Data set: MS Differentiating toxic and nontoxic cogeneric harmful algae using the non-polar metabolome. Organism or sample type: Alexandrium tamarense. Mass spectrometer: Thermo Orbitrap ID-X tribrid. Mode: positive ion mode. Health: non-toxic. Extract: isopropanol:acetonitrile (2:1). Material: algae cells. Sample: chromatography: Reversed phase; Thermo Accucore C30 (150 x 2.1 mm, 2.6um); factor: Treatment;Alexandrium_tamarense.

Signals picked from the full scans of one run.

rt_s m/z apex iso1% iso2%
57 818.584 1.8e6 43 11
57 862.610 1.4e6 47 16
57 906.636 1.0e6 49 15
57 618.385 4.2e5 42 -
57 440.322 3.3e5 32 -
57 324.217 3.1e5 17 -
58 730.531 1.6e6 40 8
58 553.262 1.1e6 26 -
58 686.505 9.5e5 41 6
58 642.479 5.3e5 42 -
58 619.479 5.3e5 37 -
59 588.374 2.0e6 34 5
59 273.123 4.1e5 16 -
59 228.196 3.6e5 22 -
59 223.133 3.5e5 18 -
59 528.353 3.5e5 31 -
60 283.154 6.0e5 17 -
60 328.212 5.9e5 20 -
61 343.188 8.4e5 14 -
61 408.220 4.8e5 23 -
61 712.369 3.4e5 46 -
61 453.278 5.5e5 31 -
61 495.325 3.5e5 32 -
61 199.181 3.5e5 13 -
61 390.210 2.9e5 29 -
61 500.379 2.8e5 27 -
62 578.369 1.1e6 40 -
62 576.353 6.5e5 37 -
62 415.211 3.3e5 - -
63 649.467 2.8e5 48 -
64 594.364 5.7e5 39 -
65 838.617 2.4e6 48 13
65 449.349 2.1e6 24 -
65 768.538 1.7e6 54 14
65 796.570 1.0e6 59 18
65 394.283 6.5e5 21 -
65 491.396 6.5e5 39 -
65 1227.885 5.2e5 77 22
65 422.314 3.5e5 22 -
65 398.241 2.9e5 20 -
